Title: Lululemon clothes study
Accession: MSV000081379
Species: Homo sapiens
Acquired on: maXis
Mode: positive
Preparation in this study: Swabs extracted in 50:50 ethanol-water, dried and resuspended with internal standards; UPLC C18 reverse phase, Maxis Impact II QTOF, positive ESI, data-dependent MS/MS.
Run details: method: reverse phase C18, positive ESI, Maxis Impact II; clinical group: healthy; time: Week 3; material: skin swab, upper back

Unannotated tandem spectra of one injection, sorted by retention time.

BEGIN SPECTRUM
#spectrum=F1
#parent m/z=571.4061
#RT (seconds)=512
173.1527 <999>
175.1310 <770>
233.1776 <686>
115.1116 <643>
191.1651 <542>
117.0893 <347>
234.1732 <330>
75.0459 <305>
81.0399 <288>
233.1429 <288>
311.2237 <288>
115.0793 <279>
101.1015 <271>
317.1777 <262>
291.2136 <254>
271.2681 <245>
289.2401 <237>
482.3557 <237>
503.3594 <237>
231.1992 <229>
386.7450 <229>
427.2981 <229>
249.2057 <220>
294.1125 <220>
251.1870 <212>
351.2211 <212>
231.1750 <203>
541.0156 <203>
END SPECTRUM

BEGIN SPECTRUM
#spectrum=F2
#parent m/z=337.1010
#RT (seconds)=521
337.1036 <999>
163.9097 <151>
322.3265 <106>
321.2191 <64>
335.1850 <64>
335.2352 <57>
END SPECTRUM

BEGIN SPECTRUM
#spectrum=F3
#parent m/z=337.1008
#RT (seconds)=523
337.1045 <999>
137.1082 <189>
321.3142 <162>
123.0848 <157>
321.1481 <157>
335.1517 <157>
335.3122 <146>
105.0703 <113>
335.1809 <108>
335.2101 <108>
253.1318 <92>
258.8575 <92>
271.1237 <92>
END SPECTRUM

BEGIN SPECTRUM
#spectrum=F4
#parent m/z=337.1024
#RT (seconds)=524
337.1034 <999>
335.1756 <93>
319.2274 <78>
335.2831 <68>
214.1243 <63>
109.0948 <58>
302.1725 <53>
167.0301 <48>
317.1493 <45>
319.2772 <43>
320.1960 <33>
182.9535 <15>
END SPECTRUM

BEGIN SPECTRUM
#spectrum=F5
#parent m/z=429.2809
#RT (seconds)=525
429.2773 <999>
368.3773 <215>
162.8993 <144>
427.2502 <144>
390.7657 <126>
427.1556 <120>
373.7633 <102>
387.9953 <102>
427.3285 <90>
335.0461 <78>
350.1657 <78>
END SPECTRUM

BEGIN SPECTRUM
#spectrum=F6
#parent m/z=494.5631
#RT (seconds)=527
494.5572 <999>
121.1021 <351>
331.2110 <333>
158.9657 <288>
455.0069 <270>
251.1204 <234>
256.2621 <189>
383.2668 <180>
492.2066 <180>
270.3076 <162>
433.7576 <162>
219.0301 <108>
END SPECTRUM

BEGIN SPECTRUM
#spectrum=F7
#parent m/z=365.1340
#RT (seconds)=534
365.1362 <999>
186.2216 <108>
117.0945 <101>
350.2656 <101>
349.2563 <94>
99.0810 <90>
227.1199 <65>
350.2991 <65>
363.1750 <61>
END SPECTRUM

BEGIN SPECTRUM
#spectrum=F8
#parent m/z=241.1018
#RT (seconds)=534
241.1020 <999>
163.1507 <274>
183.1229 <230>
201.1406 <209>
207.1356 <209>
END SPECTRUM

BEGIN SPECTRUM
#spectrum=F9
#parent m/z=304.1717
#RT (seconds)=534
113.0597 <999>
116.9709 <242>
158.1255 <220>
220.8640 <176>
279.9025 <176>
213.0907 <169>
282.9159 <169>
210.8639 <162>
217.0597 <147>
114.0630 <140>
204.8604 <140>
288.8217 <132>
251.9129 <118>
228.8911 <95>
261.9002 <88>
END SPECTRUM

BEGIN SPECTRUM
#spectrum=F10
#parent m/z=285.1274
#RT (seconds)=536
285.1305 <999>
230.8930 <240>
242.2810 <180>
281.9052 <173>
113.0557 <166>
238.8740 <166>
240.2271 <160>
243.8831 <146>
261.9099 <146>
90.9779 <140>
173.0726 <133>
279.9159 <93>
279.8759 <53>
END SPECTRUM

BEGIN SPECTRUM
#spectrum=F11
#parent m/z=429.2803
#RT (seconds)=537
429.2828 <999>
302.9935 <247>
427.3020 <209>
132.1062 <190>
371.2380 <158>
152.1409 <139>
387.2269 <107>
427.2544 <107>
267.0111 <95>
418.0060 <95>
362.1999 <38>
END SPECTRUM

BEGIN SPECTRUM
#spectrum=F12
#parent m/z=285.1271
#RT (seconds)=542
285.1298 <999>
256.8971 <175>
116.9956 <168>
282.9030 <154>
279.8997 <147>
210.8845 <126>
235.8921 <126>
283.1543 <105>
244.8860 <98>
END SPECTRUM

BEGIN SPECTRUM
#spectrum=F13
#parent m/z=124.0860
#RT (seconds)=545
124.0861 <999>
96.5638 <105>
END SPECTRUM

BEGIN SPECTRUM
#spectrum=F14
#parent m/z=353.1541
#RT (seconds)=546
353.1541 <999>
351.2105 <177>
351.1777 <138>
344.8782 <123>
267.1227 <108>
312.0549 <108>
END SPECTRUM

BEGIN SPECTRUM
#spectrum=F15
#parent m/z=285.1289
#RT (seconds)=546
285.1302 <999>
113.0887 <322>
113.0612 <271>
220.8668 <271>
243.8847 <245>
207.1039 <237>
233.8953 <229>
173.0305 <220>
123.0778 <212>
143.1090 <195>
257.8997 <186>
261.8903 <178>
279.9023 <152>
172.8786 <93>
END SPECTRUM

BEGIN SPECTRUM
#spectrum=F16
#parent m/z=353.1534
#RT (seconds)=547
353.1548 <999>
351.2115 <355>
335.2641 <147>
190.0511 <137>
333.2144 <117>
304.8051 <96>
351.3436 <96>
295.6953 <91>
281.9955 <76>
296.0755 <76>
185.0386 <66>
294.6962 <61>
END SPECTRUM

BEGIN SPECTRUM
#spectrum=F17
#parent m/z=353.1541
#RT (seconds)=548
353.1568 <999>
99.0811 <148>
181.0807 <139>
105.0682 <130>
206.9925 <111>
333.1965 <111>
210.1678 <102>
351.2099 <97>
152.0990 <88>
231.1990 <79>
END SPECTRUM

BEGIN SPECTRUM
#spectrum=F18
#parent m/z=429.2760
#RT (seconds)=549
429.2820 <999>
321.2050 <244>
255.2207 <237>
257.9386 <222>
427.2975 <222>
205.2000 <178>
209.0174 <155>
330.1174 <155>
407.7760 <155>
387.2343 <148>
332.0561 <111>
389.2434 <111>
427.1634 <96>
END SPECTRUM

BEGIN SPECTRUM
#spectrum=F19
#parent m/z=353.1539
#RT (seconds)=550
353.1536 <999>
351.2137 <291>
309.0510 <220>
217.1447 <157>
267.1179 <142>
351.1635 <118>
351.2614 <110>
120.9705 <47>
171.8277 <47>
END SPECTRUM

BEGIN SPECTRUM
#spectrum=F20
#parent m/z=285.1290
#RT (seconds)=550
285.1291 <999>
224.1047 <177>
113.0548 <171>
251.2337 <152>
116.9738 <140>
220.8551 <140>
174.8613 <134>
265.8890 <128>
269.1691 <116>
261.8937 <104>
270.2778 <67>
END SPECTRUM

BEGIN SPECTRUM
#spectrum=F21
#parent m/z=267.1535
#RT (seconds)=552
267.1519 <999>
156.1581 <278>
189.1306 <261>
128.0696 <217>
171.1078 <209>
209.0658 <209>
249.1513 <191>
123.0800 <139>
250.1330 <130>
251.1009 <130>
END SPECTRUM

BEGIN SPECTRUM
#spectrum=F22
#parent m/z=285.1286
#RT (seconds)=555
285.1303 <999>
261.8933 <236>
265.1987 <198>
263.8939 <191>
113.0592 <168>
243.8559 <168>
233.8993 <84>
END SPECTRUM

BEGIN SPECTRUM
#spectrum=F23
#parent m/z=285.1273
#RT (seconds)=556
238.8870 <999>
113.0609 <877>
283.1580 <731>
139.1093 <706>
240.8734 <585>
233.8962 <560>
240.2340 <463>
169.1241 <414>
235.8923 <341>
END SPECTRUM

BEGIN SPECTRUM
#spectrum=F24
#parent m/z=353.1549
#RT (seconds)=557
353.1570 <999>
115.1100 <160>
249.2593 <144>
293.1743 <134>
333.1935 <118>
337.1127 <118>
351.1729 <112>
351.2175 <107>
254.2073 <102>
334.2012 <69>
END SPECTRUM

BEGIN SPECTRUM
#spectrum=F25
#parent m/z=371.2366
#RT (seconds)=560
371.2401 <999>
282.8228 <197>
201.1129 <184>
299.0616 <177>
129.0637 <171>
204.0693 <164>
329.1903 <145>
369.2915 <125>
330.9687 <66>
362.7953 <39>
END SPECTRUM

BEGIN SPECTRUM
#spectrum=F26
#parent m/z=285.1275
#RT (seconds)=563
234.8960 <999>
249.1396 <729>
240.2368 <567>
238.8775 <405>
END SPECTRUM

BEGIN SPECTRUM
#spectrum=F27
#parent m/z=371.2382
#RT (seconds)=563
371.2359 <999>
146.0956 <248>
147.1252 <248>
348.8737 <231>
355.2972 <223>
202.0656 <206>
369.2569 <173>
223.1344 <165>
369.2948 <157>
294.0715 <149>
162.9959 <140>
309.1287 <132>
326.9593 <116>
203.0520 <99>
END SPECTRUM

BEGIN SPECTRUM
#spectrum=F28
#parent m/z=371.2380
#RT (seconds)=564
371.2403 <999>
369.2951 <412>
243.1346 <237>
329.1920 <202>
315.1663 <175>
301.1728 <149>
369.4252 <140>
190.9035 <131>
182.8619 <53>
368.1746 <53>
END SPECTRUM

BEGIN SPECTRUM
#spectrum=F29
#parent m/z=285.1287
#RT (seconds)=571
285.1275 <999>
80.9400 <260>
239.0928 <197>
113.0614 <183>
207.8041 <183>
281.8987 <169>
279.9015 <155>
251.9068 <141>
239.8663 <134>
233.9079 <113>
END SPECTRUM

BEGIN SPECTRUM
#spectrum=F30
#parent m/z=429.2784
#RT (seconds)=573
429.2814 <999>
427.2970 <253>
127.1116 <176>
388.2538 <170>
317.1631 <135>
427.3402 <123>
387.2263 <112>
215.1481 <88>
END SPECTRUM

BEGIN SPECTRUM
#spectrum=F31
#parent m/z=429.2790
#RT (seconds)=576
429.2830 <999>
387.2262 <178>
427.3021 <178>
378.7458 <164>
371.1760 <150>
END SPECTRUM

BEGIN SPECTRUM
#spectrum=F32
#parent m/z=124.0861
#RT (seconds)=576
124.0865 <999>
83.0624 <72>
END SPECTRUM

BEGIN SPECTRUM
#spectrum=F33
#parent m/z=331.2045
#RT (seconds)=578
331.2068 <999>
329.1950 <350>
105.0334 <300>
272.1461 <266>
149.0661 <241>
329.1576 <225>
329.2341 <225>
180.9305 <216>
251.1675 <208>
91.0539 <200>
295.1784 <183>
283.1537 <142>
END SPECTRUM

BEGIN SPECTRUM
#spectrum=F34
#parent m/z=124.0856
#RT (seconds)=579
124.0868 <999>
107.0595 <91>
END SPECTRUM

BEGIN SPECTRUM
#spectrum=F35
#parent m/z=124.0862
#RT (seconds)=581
124.0860 <999>
124.1207 <132>
123.0934 <88>
123.9588 <79>
END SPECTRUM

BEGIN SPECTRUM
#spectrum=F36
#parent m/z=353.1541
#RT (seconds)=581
353.1553 <999>
283.1536 <202>
351.2138 <190>
167.0709 <171>
267.1439 <158>
293.0813 <139>
351.2688 <120>
307.1947 <95>
END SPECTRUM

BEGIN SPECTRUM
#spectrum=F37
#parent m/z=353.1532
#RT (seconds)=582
353.1551 <999>
351.2180 <315>
252.8714 <158>
246.1742 <147>
319.0452 <147>
309.1594 <100>
351.1754 <100>
317.2336 <32>
323.3244 <32>
END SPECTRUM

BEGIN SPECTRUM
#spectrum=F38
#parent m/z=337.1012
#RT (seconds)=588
337.1012 <999>
335.2236 <96>
189.0447 <86>
319.1872 <69>
320.1913 <26>
305.1907 <20>
END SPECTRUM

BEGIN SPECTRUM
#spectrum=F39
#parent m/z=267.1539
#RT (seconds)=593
267.1565 <999>
167.0629 <216>
249.1449 <216>
END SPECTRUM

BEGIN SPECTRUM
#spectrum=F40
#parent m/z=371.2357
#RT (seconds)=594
371.2374 <999>
107.9637 <200>
257.9026 <170>
352.2729 <157>
369.4239 <133>
312.1566 <109>
329.2016 <91>
369.2915 <85>
330.1996 <73>
151.9144 <36>
END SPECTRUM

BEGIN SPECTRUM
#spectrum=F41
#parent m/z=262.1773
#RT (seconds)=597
262.1784 <999>
151.0001 <172>
161.0560 <144>
218.1520 <117>
227.1494 <105>
178.0991 <94>
END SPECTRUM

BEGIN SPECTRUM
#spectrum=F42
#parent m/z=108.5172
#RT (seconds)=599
98.0127 <999>
96.0099 <325>
77.9966 <309>
97.0321 <252>
100.0129 <252>
88.0033 <227>
101.0132 <203>
89.9513 <187>
98.0943 <130>
74.9337 <114>
END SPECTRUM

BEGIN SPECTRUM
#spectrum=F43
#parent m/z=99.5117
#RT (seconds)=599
97.0096 <999>
88.0052 <904>
78.9988 <535>
97.0302 <452>
74.9423 <392>
85.9326 <380>
89.0015 <369>
88.0220 <357>
92.9459 <321>
79.0183 <309>
END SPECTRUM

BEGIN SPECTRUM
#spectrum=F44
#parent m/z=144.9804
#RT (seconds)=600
121.9649 <999>
84.9592 <364>
144.9810 <342>
99.0315 <328>
103.9585 <221>
138.9868 <214>
107.9122 <193>
128.9661 <157>
138.9680 <150>
117.9840 <107>
END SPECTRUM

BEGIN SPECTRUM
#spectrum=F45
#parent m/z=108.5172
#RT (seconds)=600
89.0096 <999>
100.0330 <885>
77.9933 <704>
87.0050 <704>
79.0167 <681>
90.9496 <681>
98.0127 <681>
98.9584 <636>
74.9390 <386>
95.9447 <363>
82.9301 <136>
END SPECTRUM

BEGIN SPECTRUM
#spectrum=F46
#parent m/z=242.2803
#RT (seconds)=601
242.2840 <999>
185.0119 <347>
220.9148 <330>
210.9251 <288>
202.8903 <254>
239.9407 <245>
215.8735 <220>
195.9136 <178>
232.9498 <152>
218.9155 <119>
END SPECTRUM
